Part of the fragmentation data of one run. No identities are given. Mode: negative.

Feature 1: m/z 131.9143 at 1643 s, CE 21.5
Product m/z = 65.870 70.300 88.581 99.925 100.932 107.401 115.919
rel_int = 3 21 3 15 5 3 100

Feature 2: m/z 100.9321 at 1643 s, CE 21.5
Product m/z = 99.924 100.924 100.932 100.945
rel_int = 41 50 100 31

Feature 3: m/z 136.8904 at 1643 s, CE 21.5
Product m/z = 58.947 70.981 93.033 93.044 136.890
rel_int = 2 14 17 7 100

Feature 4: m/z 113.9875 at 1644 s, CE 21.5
Product m/z = 57.033 59.049 68.994 69.998 97.930 113.987
rel_int = 2 3 100 86 4 19

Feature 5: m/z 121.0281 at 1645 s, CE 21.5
Product m/z = 70.418 70.422 71.703 96.001 97.320 100.630 102.198 121.028
rel_int = 20 11 3 3 4 4 4 100

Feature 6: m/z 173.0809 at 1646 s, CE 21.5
Product m/z = 51.920 88.935 111.080 112.984 113.980 116.927 129.878 173.081
rel_int = 6 6 54 11 6 9 17 100

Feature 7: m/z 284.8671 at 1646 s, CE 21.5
Product m/z = 77.945 112.890 112.984 158.889 167.084 242.034 252.877 261.181
rel_int = 6 5 26 11 6 7 100 6

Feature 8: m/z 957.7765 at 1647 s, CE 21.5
Product m/z = 66.549 70.457 135.115
rel_int = 15 100 13

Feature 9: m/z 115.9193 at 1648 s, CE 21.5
Product m/z = 99.924 115.919
rel_int = 13 100

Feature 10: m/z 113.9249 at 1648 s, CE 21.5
Product m/z = 57.033 59.049 68.994 69.998 97.930 112.063 113.925
rel_int = 3 4 100 93 5 2 38

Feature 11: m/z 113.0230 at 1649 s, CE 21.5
Product m/z = 68.994
rel_int = 100

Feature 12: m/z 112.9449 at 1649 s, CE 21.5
Product m/z = 68.994
rel_int = 100

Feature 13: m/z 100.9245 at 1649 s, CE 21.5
Product m/z = 70.898 100.924
rel_int = 2 100

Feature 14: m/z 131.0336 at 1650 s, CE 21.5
Product m/z = 54.009 85.064 87.044 99.924 113.925 131.034
rel_int = 17 18 67 62 100 48

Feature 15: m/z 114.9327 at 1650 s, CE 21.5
Product m/z = 55.939 68.994 71.012 88.029 88.866 97.930 99.924 114.933
rel_int = 3 49 4 3 3 10 42 100

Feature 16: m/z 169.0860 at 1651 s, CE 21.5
Product m/z = 66.940 104.974 125.096 134.894 169.086
rel_int = 7 6 100 8 30

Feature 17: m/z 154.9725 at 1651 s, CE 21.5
Product m/z = 58.990 60.986 68.994 112.984 154.973
rel_int = 14 28 18 100 3

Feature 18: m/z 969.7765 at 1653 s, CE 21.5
Product m/z = 69.920 69.924 88.062 264.304 280.733 358.200 957.466
rel_int = 64 100 13 15 14 15 18

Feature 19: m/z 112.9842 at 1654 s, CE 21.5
Product m/z = 68.994 112.984
rel_int = 100 10

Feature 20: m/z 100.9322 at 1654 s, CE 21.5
Product m/z = 82.066 100.932
rel_int = 2 100

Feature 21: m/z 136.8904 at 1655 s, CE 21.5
Product m/z = 70.983 93.033 93.044 136.890
rel_int = 10 11 5 100

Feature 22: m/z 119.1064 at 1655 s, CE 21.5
Product m/z = 61.987 83.100 100.924 101.923
rel_int = 36 29 100 53

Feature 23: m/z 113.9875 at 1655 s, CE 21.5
Product m/z = 57.033 59.049 68.994 69.998 97.930 113.988
rel_int = 3 5 100 85 4 19

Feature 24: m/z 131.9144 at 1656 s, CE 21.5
Product m/z = 77.936 99.924 100.932 101.984 115.919
rel_int = 3 14 5 3 100

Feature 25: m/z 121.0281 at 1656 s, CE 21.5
Product m/z = 60.767 66.401 68.381 71.126 71.130 73.888 74.385 88.191 106.168 117.347 121.028
rel_int = 4 4 4 16 11 5 4 5 5 4 100

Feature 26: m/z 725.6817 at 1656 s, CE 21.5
Product m/z = 105.092 366.975 681.695 725.682
rel_int = 1 2 4 100

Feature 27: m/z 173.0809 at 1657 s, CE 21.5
Product m/z = 59.012 106.906 111.080 112.984 129.878 135.162 173.081
rel_int = 9 7 43 9 19 8 100

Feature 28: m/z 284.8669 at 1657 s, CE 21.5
Product m/z = 82.914 109.000 112.984 134.139 158.890 223.028 252.877 268.080
rel_int = 4 4 32 5 14 6 100 5

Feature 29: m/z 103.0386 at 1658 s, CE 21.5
Product m/z = 57.033 59.049 74.024 103.039
rel_int = 100 22 7 20

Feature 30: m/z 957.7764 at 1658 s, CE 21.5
Product m/z = 68.069 106.899 106.975 202.944 353.168 523.502
rel_int = 75 84 78 72 85 100

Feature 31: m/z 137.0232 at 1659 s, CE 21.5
Product m/z = 93.033 93.044 137.023
rel_int = 100 52 89

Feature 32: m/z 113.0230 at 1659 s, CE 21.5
Product m/z = 68.994
rel_int = 100

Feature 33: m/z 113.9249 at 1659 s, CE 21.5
Product m/z = 57.033 59.049 68.994 69.998 97.930 113.925
rel_int = 3 3 100 89 6 40

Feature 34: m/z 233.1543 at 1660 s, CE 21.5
Product m/z = 83.049 86.050 112.984 137.922 138.998 146.936 158.893 159.893 168.207 177.917 188.942 201.940 233.154
rel_int = 2 2 4 2 11 2 2 2 2 2 4 3 100

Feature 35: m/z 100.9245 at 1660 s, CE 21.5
Product m/z = 99.924 100.924 100.932 100.944
rel_int = 37 54 100 27

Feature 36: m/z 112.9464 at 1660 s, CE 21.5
Product m/z = 68.994
rel_int = 100

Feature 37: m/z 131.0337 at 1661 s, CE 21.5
Product m/z = 63.954 87.044 99.924 113.925 131.034
rel_int = 14 39 65 100 28

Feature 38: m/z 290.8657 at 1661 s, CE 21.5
Product m/z = 112.984 164.876 164.888 258.848 258.876 260.165 290.866
rel_int = 6 3 14 4 100 2 4

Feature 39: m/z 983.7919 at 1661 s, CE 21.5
Product m/z = 70.221 97.267 105.832 139.644 540.237
rel_int = 100 13 10 11 13

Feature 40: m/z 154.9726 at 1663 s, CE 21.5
Product m/z = 58.990 60.986 68.994 101.037 112.984 154.972
rel_int = 15 29 18 2 100 3

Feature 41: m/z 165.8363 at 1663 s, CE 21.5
Product m/z = 67.903 123.952 154.831 165.836
rel_int = 3 4 3 100

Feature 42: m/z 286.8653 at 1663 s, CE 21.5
Product m/z = 75.901 111.120 112.984 160.888 201.146 231.943 254.875 273.744
rel_int = 6 5 17 7 6 6 100 6

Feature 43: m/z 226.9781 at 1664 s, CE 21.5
Product m/z = 68.994 112.984
rel_int = 7 100

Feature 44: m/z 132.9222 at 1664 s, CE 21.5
Product m/z = 70.060 100.932 115.919 116.919 132.922
rel_int = 9 5 100 4 21

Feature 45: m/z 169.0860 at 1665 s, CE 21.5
Product m/z = 125.059 125.096 169.085
rel_int = 8 100 36

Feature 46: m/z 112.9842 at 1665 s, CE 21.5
Product m/z = 68.994 112.984
rel_int = 100 10

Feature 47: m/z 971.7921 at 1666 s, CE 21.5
Product m/z = 80.975 91.904 116.950 213.175 270.144 335.848 704.675 727.860 745.625 825.755
rel_int = 71 72 65 82 69 76 100 97 83 74

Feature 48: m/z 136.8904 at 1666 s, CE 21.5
Product m/z = 93.033 93.044 128.901 136.890
rel_int = 12 6 2 100

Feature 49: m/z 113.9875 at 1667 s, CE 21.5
Product m/z = 57.033 59.049 68.994 69.998 97.930 113.988
rel_int = 4 4 100 91 4 18

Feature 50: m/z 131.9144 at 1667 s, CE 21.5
Product m/z = 52.046 99.924 100.932 115.919
rel_int = 4 11 6 100

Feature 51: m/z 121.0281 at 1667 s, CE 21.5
Product m/z = 55.415 56.095 63.705 70.418 70.423 73.788 93.996 98.091 106.720 121.028
rel_int = 4 4 4 13 21 5 4 5 5 100

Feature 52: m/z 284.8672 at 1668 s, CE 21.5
Product m/z = 112.984 158.890 252.877
rel_int = 35 10 100

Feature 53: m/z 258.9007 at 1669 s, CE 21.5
Product m/z = 99.924 164.888 200.858
rel_int = 2 5 100

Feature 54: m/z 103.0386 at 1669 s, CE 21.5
Product m/z = 57.033 59.049 61.987 103.038
rel_int = 100 27 10 28

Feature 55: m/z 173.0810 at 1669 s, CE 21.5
Product m/z = 59.012 63.064 68.932 111.080 116.927 129.878 173.081
rel_int = 14 7 6 46 7 10 100

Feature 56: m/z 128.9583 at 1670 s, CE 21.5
Product m/z = 71.127 71.131 85.028
rel_int = 100 60 41

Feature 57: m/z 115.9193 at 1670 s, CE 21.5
Product m/z = 99.924 115.919
rel_int = 14 100

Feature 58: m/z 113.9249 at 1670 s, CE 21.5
Product m/z = 57.033 59.049 68.994 69.998 92.080 97.930 113.925
rel_int = 2 4 100 81 2 6 47

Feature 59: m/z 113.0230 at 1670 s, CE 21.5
Product m/z = 68.994
rel_int = 100

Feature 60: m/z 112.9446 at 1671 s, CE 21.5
Product m/z = 68.994
rel_int = 100

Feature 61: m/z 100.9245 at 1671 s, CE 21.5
Product m/z = 57.033 100.924
rel_int = 3 100

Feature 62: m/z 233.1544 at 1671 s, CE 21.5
Product m/z = 83.049 112.984 118.985 138.999 165.186 188.942 200.939 201.940 233.154
rel_int = 2 7 2 12 2 5 5 4 100

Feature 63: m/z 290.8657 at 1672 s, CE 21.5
Product m/z = 70.948 91.999 112.984 134.179 164.888 258.848 258.876 258.897 290.866
rel_int = 10 2 7 2 11 3 100 2 5

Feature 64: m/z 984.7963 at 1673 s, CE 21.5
Product m/z = 432.079 438.502 700.171 866.471
rel_int = 94 100 93 98

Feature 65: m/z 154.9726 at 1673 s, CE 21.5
Product m/z = 58.990 60.986 68.994 112.984 154.973
rel_int = 12 24 18 100 3

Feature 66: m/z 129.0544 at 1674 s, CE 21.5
Product m/z = 61.987 85.028 99.924 101.023 129.054
rel_int = 63 96 85 66 100

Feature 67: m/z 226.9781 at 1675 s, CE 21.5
Product m/z = 68.994 112.984
rel_int = 7 100

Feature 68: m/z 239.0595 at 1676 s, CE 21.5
Product m/z = 70.918 83.055 102.955 195.138 206.899 206.941 223.028
rel_int = 27 6 14 31 17 9 100

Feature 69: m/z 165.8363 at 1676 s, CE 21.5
Product m/z = 57.116 70.823 73.050 83.338 132.225 132.653 133.528 136.410 165.836
rel_int = 5 34 5 5 5 5 5 5 100

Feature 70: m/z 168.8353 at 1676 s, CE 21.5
Product m/z = 71.049 78.079 103.068 113.935 125.096 154.056 168.835
rel_int = 7 5 5 6 80 5 100

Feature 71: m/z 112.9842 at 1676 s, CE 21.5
Product m/z = 59.049 68.994 112.984
rel_int = 2 100 10

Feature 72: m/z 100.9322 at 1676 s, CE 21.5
Product m/z = 72.877 100.932
rel_int = 1 100

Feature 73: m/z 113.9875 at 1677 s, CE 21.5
Product m/z = 57.033 59.049 68.994 69.998 97.930 113.987
rel_int = 4 5 100 90 8 18

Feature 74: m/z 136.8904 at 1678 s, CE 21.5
Product m/z = 93.033 93.044 117.102 134.864 136.890
rel_int = 12 7 2 2 100

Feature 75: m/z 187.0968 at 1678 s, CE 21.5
Product m/z = 80.066 113.926 115.920 125.096 142.897 143.898 158.892 159.893 187.097
rel_int = 4 5 7 44 18 31 34 34 100

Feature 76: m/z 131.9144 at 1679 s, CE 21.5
Product m/z = 99.924 100.932 104.971 115.919
rel_int = 12 5 2 100

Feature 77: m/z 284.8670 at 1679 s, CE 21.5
Product m/z = 112.984 140.961 158.890 179.866 223.029 252.877 265.715
rel_int = 24 4 9 4 5 100 4

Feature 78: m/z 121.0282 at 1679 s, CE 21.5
Product m/z = 88.991 95.898 112.094 121.028
rel_int = 4 4 5 100

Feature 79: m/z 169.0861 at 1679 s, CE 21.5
Product m/z = 71.049 125.096 134.864 169.086
rel_int = 13 100 13 34

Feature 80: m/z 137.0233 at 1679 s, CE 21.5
Product m/z = 58.899 93.033 93.044 97.956 137.023
rel_int = 18 83 37 14 100

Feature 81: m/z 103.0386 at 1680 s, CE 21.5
Product m/z = 57.033 59.049 61.987 84.072 103.039
rel_int = 100 28 18 8 24

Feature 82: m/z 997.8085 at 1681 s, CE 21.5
Product m/z = 79.070 274.234 600.387 848.002
rel_int = 95 91 93 100

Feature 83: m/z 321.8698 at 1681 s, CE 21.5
Product m/z = 112.984 136.014 227.883 321.869
rel_int = 10 5 100 59

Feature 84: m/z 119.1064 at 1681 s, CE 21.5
Product m/z = 61.987 99.924 100.924 101.923
rel_int = 33 22 100 54

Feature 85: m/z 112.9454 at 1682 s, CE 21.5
Product m/z = 68.994
rel_int = 100

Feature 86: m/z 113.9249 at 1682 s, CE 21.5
Product m/z = 57.033 68.994 69.998 97.930 113.925
rel_int = 3 100 87 5 45

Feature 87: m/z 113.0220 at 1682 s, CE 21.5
Product m/z = 68.994
rel_int = 100

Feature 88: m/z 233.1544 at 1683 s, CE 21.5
Product m/z = 83.049 112.984 138.999 158.805 159.892 164.208 188.942 200.940 201.941 233.154
rel_int = 2 5 11 2 2 2 6 2 4 100

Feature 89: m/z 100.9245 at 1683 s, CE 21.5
Product m/z = 74.042 100.924
rel_int = 2 100

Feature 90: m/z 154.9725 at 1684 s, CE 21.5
Product m/z = 58.990 60.986 68.994 112.984 154.973
rel_int = 11 26 20 100 2

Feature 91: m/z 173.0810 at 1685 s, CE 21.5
Product m/z = 59.012 78.953 86.020 99.924 103.071 103.920 111.080 112.984 115.919 116.927 129.878 173.081
rel_int = 11 11 9 12 7 8 55 17 9 10 38 100

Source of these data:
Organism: Solanum lycopersicum
MS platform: Thermo Q Exactive Plus Orbitrap
Method: C30 reversed phase, negative mode
Treatment: control (no waterlogging)
Material: roots
Extract: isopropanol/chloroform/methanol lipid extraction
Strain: Moneymaker
Project: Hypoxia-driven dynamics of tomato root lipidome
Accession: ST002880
